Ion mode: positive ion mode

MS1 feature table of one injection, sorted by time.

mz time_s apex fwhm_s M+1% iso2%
102.085 1006 6.2e1 4 - -
678.690 1006 6.0e1 3 - -
660.503 1006 5.5e1 10 - -
474.396 1006 5.4e1 3 - -
595.495 1006 5.1e1 4 - -
926.285 1006 4.5e1 6 78 -
591.399 1006 3.7e1 3 - -
494.457 1007 1.3e2 8 - -
615.503 1007 1.2e2 4 - -
522.497 1007 1.1e2 9 - -
491.418 1007 1.0e2 6 - -
466.418 1007 8.8e1 8 - -
595.595 1007 6.0e1 4 - -
760.586 1007 4.9e1 12 - -
500.405 1007 4.8e1 6 - -
729.611 1007 4.3e1 4 - -
229.142 1007 3.8e1 6 - -
605.551 1007 1.1e2 6 - -
366.321 1007 1.1e2 17 - -
509.468 1007 9.8e1 6 - -
506.458 1007 9.8e1 17 - -
636.622 1007 9.8e1 4 - -
466.412 1007 9.4e1 6 - -
555.454 1007 7.7e1 3 - -
409.354 1007 4.9e1 6 - -
405.320 1007 4.7e1 6 - -
925.284 1007 4.2e1 4 - -
472.384 1007 4.1e1 5 - -
251.184 1007 3.3e1 4 - -
626.206 1008 1.2e2 6 46 31
530.445 1008 9.1e1 11 - -
684.589 1008 8.1e1 4 - -
597.508 1008 8.0e1 5 - -
467.431 1008 7.2e1 4 - -
313.236 1008 6.8e1 33 - -
368.311 1008 6.0e1 7 - -
426.395 1008 4.9e1 7 - -
620.601 1008 1.2e2 4 - -
510.488 1008 1.1e2 12 - -
493.440 1008 9.9e1 14 - -
521.478 1008 9.9e1 3 - -
478.431 1008 7.4e1 4 - -
660.634 1008 7.3e1 4 - -
217.106 1008 6.6e1 6 - -
533.370 1008 5.6e1 4 - -
709.565 1008 5.1e1 4 - -
663.464 1008 4.9e1 9 - -
352.306 1008 4.8e1 16 - -
773.612 1008 4.4e1 11 - -
665.583 1008 4.3e1 4 - -
702.695 1008 3.6e1 6 - -
425.216 1008 3.5e1 6 - -
473.367 1009 8.7e1 6 - -
369.316 1009 4.6e1 4 - -
716.566 1009 4.4e1 4 - -
549.506 1009 1.0e2 5 - -
543.453 1009 9.4e1 4 - -
629.531 1009 8.7e1 4 - -
685.585 1009 7.0e1 7 - -
707.511 1009 4.7e1 8 - -
412.385 1009 4.6e1 5 - -
577.388 1009 4.2e1 6 - -
680.705 1009 3.6e1 5 - -
568.480 1010 1.2e2 7 - -
605.563 1010 1.1e2 6 - -
622.625 1010 9.9e1 4 - -
582.594 1010 9.8e1 15 - -
701.569 1010 7.6e1 4 - -
644.594 1010 7.5e1 3 - -
788.616 1010 5.8e1 11 - -
358.262 1010 3.6e1 9 - -
451.385 1011 1.0e2 8 - -
465.406 1011 9.9e1 11 - -
371.300 1011 9.8e1 3 - -
647.582 1011 9.0e1 3 - -
595.507 1011 7.0e1 5 - -
474.389 1011 5.8e1 4 - -
460.368 1011 5.1e1 3 - -
526.547 1011 4.7e1 5 - -
349.290 1011 4.1e1 3 - -
587.486 1011 1.1e2 3 - -
534.493 1011 1.1e2 26 - -
499.406 1011 1.1e2 5 - -
335.280 1011 1.1e2 5 - -
611.527 1011 8.4e1 5 - -
490.422 1011 7.6e1 8 - -
690.671 1011 7.4e1 3 - -
217.103 1011 7.2e1 3 - -
462.392 1011 7.2e1 9 - -
666.667 1011 6.6e1 4 - -
397.340 1011 6.6e1 6 - -
395.341 1011 5.0e1 10 - -
710.643 1011 4.7e1 4 - -
560.501 1012 1.1e2 13 - -
549.499 1012 1.1e2 2 - -
622.613 1012 1.0e2 6 - -
659.536 1012 1.0e2 3 - -
545.474 1012 9.1e1 6 - -
703.559 1012 8.9e1 12 - -
541.446 1012 7.9e1 16 - -
